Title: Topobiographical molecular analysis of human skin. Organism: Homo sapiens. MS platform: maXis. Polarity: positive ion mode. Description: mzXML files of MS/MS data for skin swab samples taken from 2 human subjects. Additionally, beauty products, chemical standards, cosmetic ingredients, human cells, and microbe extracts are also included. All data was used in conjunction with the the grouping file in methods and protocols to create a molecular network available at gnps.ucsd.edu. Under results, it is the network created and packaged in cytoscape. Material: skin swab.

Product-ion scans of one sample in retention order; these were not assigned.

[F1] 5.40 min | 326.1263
strong (>30%): 105.0344 149.0589 173.0176 227.0623 267.2629 268.2698 285.2758 286.2764 303.2938 309.2037
medium (5-30%): 119.0884 150.0623 193.1203 236.2061 241.0493 278.2118 280.2600 308.1698

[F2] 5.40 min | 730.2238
strong (>30%): 416.0625 434.0768
medium (5-30%): 105.0331 127.0764 149.0584 153.0926 160.9878 178.9981 197.0117 215.0228 226.1376 312.0410 337.1035 398.0693 417.0725 417.7352 435.0738 436.0797

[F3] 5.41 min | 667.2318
strong (>30%): 353.0778
medium (5-30%): 97.0264 119.0863 142.0049 201.1340 205.0780 228.0010 243.1311 253.0133 274.0458 331.0778 337.1153 354.0849 355.0841 441.2473 485.3200 507.6546 557.1533

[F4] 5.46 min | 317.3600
strong (>30%): 149.0593
medium (5-30%): 99.1174 105.0338 106.0380 140.1158 141.0871 150.0625 157.8921 177.1034 179.1749 189.0830 243.1187 263.2411 290.1493
weak (<5%): 97.9923 113.9595 151.0650 151.1083

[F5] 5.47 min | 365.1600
strong (>30%): 159.1261 162.1068 163.0769 164.0745 181.1228 211.0688 212.1505 243.1001 300.1430 309.1512 309.2456 328.2729 363.1630

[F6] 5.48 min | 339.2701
strong (>30%): 337.1049
medium (5-30%): 121.1038 297.6888
weak (<5%): 97.1048 100.9328 127.1123 129.9750 141.9717 159.1261 159.9733 173.9994 184.0511 223.2022 229.1096 239.9701 267.2720 309.0499 315.1401

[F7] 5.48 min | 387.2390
strong (>30%): 191.1064 237.1490
medium (5-30%): 107.0482 119.0842 135.0796 145.0630 147.0791 159.0755 173.0964 192.1106 238.1507 369.2069 369.2747
weak (<5%): 105.0700 117.0694 193.1146 239.1555 370.2792

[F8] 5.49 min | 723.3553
strong (>30%): 337.1045
medium (5-30%): 338.1093 339.1169 339.2487 345.2028 409.1989
weak (<5%): 105.0710 119.0842 167.1088 183.1164 204.1454 225.1657 286.1873 439.2327 468.0062 499.2328 501.2650 541.3122

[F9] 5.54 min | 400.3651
strong (>30%): 281.2468
medium (5-30%): 113.0699 171.0772 205.1949 282.2522 283.2571 305.1132 381.2746 382.2766 383.2438
weak (<5%): 119.0851 132.0755 224.2044 280.1552 339.2382 355.2043 391.1934 397.1972

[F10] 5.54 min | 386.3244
strong (>30%): 159.0771 369.2758
medium (5-30%): 113.0702 114.0530 160.0769 161.1288 161.9702 195.1231 211.2058 212.2040 245.1407 282.1387 305.1085 325.2908 351.2639 368.9706 370.2762 371.2480

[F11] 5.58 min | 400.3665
strong (>30%): 281.2449
medium (5-30%): 91.0505 93.0667 101.0526 119.0819 155.1039 171.1187 179.0497 181.1228 193.9196 202.1220 211.9343 224.1745 282.2488 363.2566 380.1250 385.1686 398.3275

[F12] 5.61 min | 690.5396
strong (>30%): 177.1116 673.4705 674.4830 675.4843
medium (5-30%): 102.0705 115.0807 133.0850 178.1134 217.1128 249.1102 338.6890 346.8752 355.2866 375.2640 509.3045 515.2804 595.0181 635.2996

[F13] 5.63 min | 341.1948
strong (>30%): 191.1067
medium (5-30%): 105.0329 133.0650 135.0797 163.0741 173.0964 192.1106 325.1413
weak (<5%): 95.0480 105.0717 115.0530 119.0863 174.0993 209.1156 213.0857 323.1611 326.1481 339.1096

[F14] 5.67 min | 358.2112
strong (>30%): 163.0747 191.1062 192.1110
medium (5-30%): 105.0327 106.0412 107.0468 129.0631 132.0526 133.0643 135.0826 161.0952 164.0782 181.1201 199.0725 253.1587 282.2988 318.1933 322.2491

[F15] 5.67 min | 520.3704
strong (>30%): 104.1053 123.0809 124.9987 149.0557 155.0123 155.0693 165.0845 184.0737 229.1521 249.1823 253.1334 263.2438 282.0216 297.1606 351.1837 489.5073 498.4961 503.3412

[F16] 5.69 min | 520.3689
strong (>30%): 93.0725 95.0799 104.1064 104.1255 105.0669 117.0900 123.1184 184.0706 251.1289 282.9440 283.0778 285.1723 340.2127 353.6920 363.1488 396.6980 416.0870 487.3896

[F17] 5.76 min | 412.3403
strong (>30%): 159.0752 395.2907 396.2928
medium (5-30%): 105.0710 113.0702 114.0487 118.9648 130.0997 130.1291 176.1116 232.0990 237.2430 238.2424 253.1240 311.2417 377.3582 397.3009 398.3020

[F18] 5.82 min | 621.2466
strong (>30%): 337.1037
medium (5-30%): 107.9683 172.1059 225.8717 227.1254 285.8477 328.1471 335.2112 338.1046 339.1089 355.2643 451.2769 482.8576 486.1573 495.0747 532.2426 580.9703 611.3217

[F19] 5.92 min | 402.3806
strong (>30%): 283.2624
medium (5-30%): 105.0329 243.0658 284.2652
weak (<5%): 109.1011 133.0861 141.1649 161.0983 163.0750 177.1115 250.0648 261.1190 264.1832 269.1179 281.1707 318.1876 341.3024 365.1423

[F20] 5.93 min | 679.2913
strong (>30%): 337.1047 365.1375
medium (5-30%): 145.0979 167.0135 193.9610 229.1460 291.1736 317.1902 335.1877 335.2263 338.1074 366.1365 446.7306 649.4026 676.6255 677.3450 677.3912 677.4843

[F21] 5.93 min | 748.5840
strong (>30%): 133.0872 273.2374 731.5200 732.5214
medium (5-30%): 157.0885 161.1134 163.0739 165.0103 185.1139 194.0717 199.0892 205.1405 229.2161 265.1583 303.9747 317.2804 353.2281 451.0397

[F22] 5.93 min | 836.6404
strong (>30%): 119.0883 133.0872 134.0891 149.0993 185.1936 221.1395 234.1508 309.0461 318.2675 365.1347 441.9948 495.0872 511.3745 517.3489 609.2776 706.4299 819.5711 820.5688

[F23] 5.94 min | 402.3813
strong (>30%): 283.2627
medium (5-30%): 133.0843 284.2656 285.2709 309.1826
weak (<5%): 105.0343 109.1033 120.0972 165.0743 178.1066 199.1230 210.9648 231.1398 241.1449 263.0181 278.1089 283.2082 316.2846

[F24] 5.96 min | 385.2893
strong (>30%): 138.0902 196.0957
medium (5-30%): 139.0895 185.1938 197.0930 226.0479 228.8574 242.0721 247.0966 267.1615 275.1033 289.9529 323.0634 323.1456 332.8709

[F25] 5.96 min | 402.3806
strong (>30%): 283.2615
medium (5-30%): 124.0799 133.0850 136.1181 144.1022 192.1160 199.1258 201.1199 214.0224 278.9053 279.2009 284.2668 285.2691 318.6972 359.6884 365.1652 383.1931 400.3408

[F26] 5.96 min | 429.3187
strong (>30%): 110.0669 133.0889 138.0894 141.0870 151.1138 155.0966 157.0862 177.1130 182.1163 182.1491 196.0899 197.0915 234.1176 237.1205 273.2335 323.3130 341.6518 357.8357

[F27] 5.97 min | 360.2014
strong (>30%): 105.0344 163.0751
medium (5-30%): 106.0359 164.0798
weak (<5%): 104.9813 165.0897 166.0849 177.1051 217.0815 221.1456 301.1600 343.1454 357.2631

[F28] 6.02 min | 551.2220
strong (>30%): 149.0593
medium (5-30%): 105.0308 150.0595 159.0834 163.1005 193.0862 194.0884 217.1399 225.1459 275.2054 341.0914 443.1200 508.8287 518.2720 528.4785 535.9960 536.9990 548.3589

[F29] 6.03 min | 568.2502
strong (>30%): 149.0593 193.0854 341.1011
medium (5-30%): 105.0329 194.0896 195.0813 295.6922 342.1067 385.1251 413.2125
weak (<5%): 97.0715 109.0659 145.0177 222.9705 237.1052 271.1767 386.2893 455.2765

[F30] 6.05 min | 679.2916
strong (>30%): 337.1041 365.1347
medium (5-30%): 155.0817 184.0695 227.1672 235.0951 261.1867 286.9915 315.1048 337.2014 338.0416 338.1091 352.2538 366.1375 367.1460 370.1897 553.1528 660.5052

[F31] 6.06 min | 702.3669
strong (>30%): 163.0756 365.1358
medium (5-30%): 105.0336 164.0796 343.1528 344.1560
weak (<5%): 360.1800 361.2339

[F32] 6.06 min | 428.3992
strong (>30%): 309.2787
medium (5-30%): 109.0991 121.1021 148.1348 155.1114 159.0809 160.9924 163.0743 245.0351 310.2841 311.2789 315.1825 345.6949 347.3085 367.1472 393.2643 408.1561 413.2893

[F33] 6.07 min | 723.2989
strong (>30%): 381.1109
medium (5-30%): 105.0303 382.1154 383.1111
weak (<5%): 95.0838 115.0722 117.0922 149.0994 151.1114 218.2048 264.1383 283.1213 362.1322 379.1508 381.7603 382.2052 556.2668 556.9423

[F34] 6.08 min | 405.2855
strong (>30%): 163.0747 365.1336 366.1385
medium (5-30%): 105.0343 151.0235 164.0781 265.1732 280.1152 350.7629 365.0589

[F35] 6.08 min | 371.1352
strong (>30%): 105.0333 163.0752
medium (5-30%): 78.0353 106.0379 141.0895 153.9918 164.0783 168.9980 169.0161 237.0064 251.0249 309.0884 311.0634 311.0909 328.0749 338.1477 339.6520 355.2486

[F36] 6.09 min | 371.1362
strong (>30%): 105.0332 163.0758
medium (5-30%): 106.0345 151.0773 164.0776 165.0846 190.9954 191.1055 192.9933 241.0525 247.1749 254.9994 255.0212 309.1030 310.0891 329.1418 368.1478 369.1507

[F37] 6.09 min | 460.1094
strong (>30%): 191.1065
medium (5-30%): 105.0320 107.0511 135.0822 163.0736 164.0787 192.1082 209.1199 235.1281 297.9840 309.2081 310.0513 316.0061 323.1627 328.0580 338.0383 362.1323 415.0807

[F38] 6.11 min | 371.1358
strong (>30%): 105.0335 163.0748 164.0771
medium (5-30%): 106.0371 135.0462 162.8898 163.0168 166.9905 173.1035 192.1048 209.0373 224.9789 309.0936 309.1231 310.0944 311.1889 361.0394 369.1501

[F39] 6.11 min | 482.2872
strong (>30%): 112.0878 139.0494 141.1135 142.1209 149.9916 163.0734 164.0794 191.1745 206.0072 295.1658 362.1395 444.0978 445.1228 466.3083
medium (5-30%): 105.0332 197.0578 214.1096 233.1723

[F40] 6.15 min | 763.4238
strong (>30%): 365.1340 421.2319
medium (5-30%): 198.1200 229.1493 283.1715 321.1400 366.1397 370.0865 386.1450 419.1846 422.2359 423.1001 423.2365 425.0324 436.0970 437.0893 438.0842 761.2107

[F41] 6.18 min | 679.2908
strong (>30%): 337.1049 365.1359
medium (5-30%): 183.1164 193.0458 227.9890 267.1575 276.1563 283.1682 321.2400 337.0664 338.1098 339.1161 366.1381 426.3039 443.2919 546.7654 629.1509 644.4326

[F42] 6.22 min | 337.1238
strong (>30%): 105.0322 143.0135 187.1332 211.9853 236.9612 261.2187 295.1624 311.1854 314.1313 319.2820 335.1231 335.2184

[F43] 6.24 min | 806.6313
strong (>30%): 117.0684 127.0764 133.0872 177.1086 221.1425 265.1666 287.2540 314.8083 323.1382 375.2963 447.2393 461.2902 521.8084 536.8985 637.3655 728.3420 789.5624 790.5462

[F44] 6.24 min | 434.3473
strong (>30%): 425.8053 426.3076 428.2886
medium (5-30%): 133.0841 199.2043 232.1201 255.1332 299.1620 309.1895 331.2145 340.2081 347.1268 348.7246 351.1982 411.1709 426.8144 428.7861 429.2751

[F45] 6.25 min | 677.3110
strong (>30%): 365.1355
medium (5-30%): 99.0837 163.0777 193.1036 225.1578 229.1039 234.1448 301.1460 337.1035 366.1381 593.1617 605.1038 658.4085 659.4356 673.9135 674.5056 675.3928 675.5022

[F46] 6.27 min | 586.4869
strong (>30%): 133.0892 569.4235 570.4349
medium (5-30%): 115.0828 155.1824 177.1127 287.2509 288.2556 309.1922 353.2224 365.1366 402.1813 409.2131 415.2562 416.2590 571.4247 583.3156 584.8628

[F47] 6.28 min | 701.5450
strong (>30%): 177.1131 227.1994 228.2017
medium (5-30%): 118.0946 133.0841 199.2100 239.1577 266.1680 309.1896 349.2861 353.2284 359.2812 364.1704 685.4772 686.4689 698.4691 699.3567 699.4446

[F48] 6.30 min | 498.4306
strong (>30%): 481.3731 482.3760
medium (5-30%): 111.0830 133.0853 155.1783 156.1815 177.1118 199.2066 221.1423 239.1486 243.2294 244.2317 266.1746 283.1773 287.2610 301.1399 327.2000 483.3756

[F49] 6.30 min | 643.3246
strong (>30%): 227.2008 365.1362
medium (5-30%): 133.0834 177.1127 228.2038 301.1431 366.1396 641.4430
weak (<5%): 221.1359 270.0159 277.0822 309.1958 335.1711 359.2766 367.1428 451.3570 534.1936 621.4005

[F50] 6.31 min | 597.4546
strong (>30%): 227.2005
medium (5-30%): 131.0721 133.0864 177.1108 228.2052 319.2242
weak (<5%): 134.0885 175.0974 221.1388 229.2042 249.9929 272.2270 301.1393 317.1143 317.2109 320.2247 359.2801 595.4024

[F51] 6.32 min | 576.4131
strong (>30%): 301.1405
medium (5-30%): 103.0773 109.1054 133.0874 149.0225 205.0839 227.2015 229.2026 244.0995 279.1604 281.2345 297.2043 302.1473 375.1984 529.8786 541.3340 556.4153 573.4203

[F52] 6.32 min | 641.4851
strong (>30%): 227.1986 365.1359
medium (5-30%): 133.0844 157.1286 175.1211 228.2038 265.1572 360.2846 366.1386 619.5750
weak (<5%): 137.1291 241.1204 272.0059 338.2576 379.2223 462.1196 474.1727 586.8267

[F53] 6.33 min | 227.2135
strong (>30%): 122.0289 126.0365 143.1183 143.9328 145.9290 145.9530 160.9824 161.9727 163.9457 164.9390 168.9231 186.9570 195.1370 204.1141 206.9158

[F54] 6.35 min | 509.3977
strong (>30%): 227.2013
medium (5-30%): 129.1037 133.0865 155.1040 213.2117 219.0220 228.2038 229.2076 231.1217 252.1412 306.1696 308.7982 443.7817 450.7970 486.8147 489.3622 495.3885 507.7946

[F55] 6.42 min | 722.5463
strong (>30%): 119.0863 173.0932 175.0973 203.0729 273.2149 293.9478 309.1967 365.1330 379.1484 449.1462 486.9156 577.8210 630.8674 639.1188 644.3639 705.4810 715.9581 718.4393

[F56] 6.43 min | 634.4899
strong (>30%): 121.0666 128.0622 147.0816 271.1506 283.1134 292.1882 295.1660 319.2239 336.9860 337.1054 338.0963 339.1570 366.1422 411.2275 559.2060 617.4285 618.4116 632.4314

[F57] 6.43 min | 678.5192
strong (>30%): 173.0932 191.1076 247.2029 268.2350 337.1053 365.1361 366.1359 369.1707 535.3323 573.3994 661.4589
medium (5-30%): 117.0663 141.1178 177.1263 221.1397 248.2042 287.7566 338.1147

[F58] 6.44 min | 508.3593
strong (>30%): 309.2804 310.2836
medium (5-30%): 109.0680 177.1099 184.1401 228.1991 240.7900 337.1137 348.0833 385.2807 391.1460 428.3705 449.7853 467.1547 467.7844 467.8152 475.3029 506.3098

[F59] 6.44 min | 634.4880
strong (>30%): 99.0520 109.1012 121.0622 122.0706 201.1199 247.2056 265.1644 291.2301 298.7427 317.2436 335.2547 337.1045 339.1564 402.7437 443.2792 617.4255 618.4293 619.4142

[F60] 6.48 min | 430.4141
strong (>30%): 311.2933 312.2996
medium (5-30%): 95.0837 107.0843 121.0687 166.0848 221.1366 231.9596 249.1917 280.0817 314.8506 325.3076 331.2766 360.2766 369.1678 401.2208 413.2285 423.2181

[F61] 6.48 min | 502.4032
strong (>30%): 359.2046 485.3448 486.3506
medium (5-30%): 113.9615 120.0863 177.1129 221.1374 222.1400 227.1281 236.1356 247.1371 248.2166 271.1537 291.2323 336.2576 360.2092 441.2637 487.3448

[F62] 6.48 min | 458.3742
strong (>30%): 315.1776 441.3193
medium (5-30%): 95.0857 127.1503 133.0872 147.0767 154.9326 166.0950 195.0979 209.1160 291.2322 316.1844 317.1863 333.1392 369.1631 430.1050 442.3225 443.3280

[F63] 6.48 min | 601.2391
strong (>30%): 106.0391 141.1154 149.0545 163.0764 179.0736 207.0529 216.1333 221.1366 261.1235 265.1569 271.2716 297.1708 467.3049 556.3040 593.9108 594.4310 597.3672 599.3616

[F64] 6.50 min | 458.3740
strong (>30%): 315.1795 441.3220
medium (5-30%): 121.0649 147.0780 163.0763 177.1160 209.1113 210.8926 211.1294 212.1330 216.2034 221.1385 227.1341 271.1528 291.2338 316.1868 442.3269 444.3219

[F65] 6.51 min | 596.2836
strong (>30%): 149.0590 163.0748 193.0837 341.1000
medium (5-30%): 105.0340 106.0371 133.0882 150.0627 164.0812 165.0768 177.1156 221.1140 309.2839 342.0995 369.1318 399.1518 507.3857 593.3386

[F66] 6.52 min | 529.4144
strong (>30%): 133.0851 143.9947 257.2529 283.6868 327.3081 439.2531 509.4119 520.8636 521.3713 521.8739 522.3715 523.3464 523.8485 526.4365 527.3456 527.4391
medium (5-30%): 227.1698 255.1396

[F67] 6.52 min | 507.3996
strong (>30%): 429.3199 498.8594 499.3544 499.8590 501.3316 501.8251
medium (5-30%): 133.0850 177.1129 227.2390 309.2759 354.3502 355.2602 357.7753 378.2197 424.3622 428.3627 430.3193 502.3294

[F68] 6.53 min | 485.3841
strong (>30%): 476.8439 477.3435 479.3195
medium (5-30%): 111.0724 133.0850 177.1105 188.1029 194.9646 213.2250 243.1557 274.1931 295.6818 301.2736 401.1730 407.3405 465.3846 477.8485 479.8283

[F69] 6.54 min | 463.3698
strong (>30%): 454.8290 455.3291 457.3077 457.8097
medium (5-30%): 133.0857 257.2531 276.1650 277.0918 320.1751 362.2198 370.7430 373.2132 377.2256 411.2949 446.3188 455.8299 458.7913 461.8342

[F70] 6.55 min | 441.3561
strong (>30%): 432.8143 433.3137
medium (5-30%): 133.0849 221.1347 254.1435 257.2476 309.1931 333.1876 340.2042 340.7101 351.1985 421.3554 424.3003 425.3028 433.8171 435.2936 435.7986 436.3011

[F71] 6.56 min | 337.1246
strong (>30%): 151.0915 168.9230 245.2286 263.2415 264.2610 270.8953 319.2841

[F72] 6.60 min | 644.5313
strong (>30%): 133.0855 177.1100 227.1970 265.1648 301.2689 627.4667 628.4763
medium (5-30%): 127.1503 141.0847 214.2376 257.2447 276.1429 296.0990 309.1922 448.2405 459.2802 627.3763 642.8583

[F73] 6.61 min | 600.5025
strong (>30%): 265.1664 583.4436
medium (5-30%): 133.0856 177.1138 221.1370 237.1081 257.2473 266.1646 283.1746 353.2148 365.1317 415.2554 517.3716 518.3796 519.3691 584.4520 585.4376 593.9222

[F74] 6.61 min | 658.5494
strong (>30%): 459.2801 641.4825
medium (5-30%): 107.0817 127.0719 128.1184 128.9546 133.0829 177.1056 184.0671 201.1621 265.1633 279.2405 294.2000 477.8591 558.1530 561.4026 562.4072 579.3463
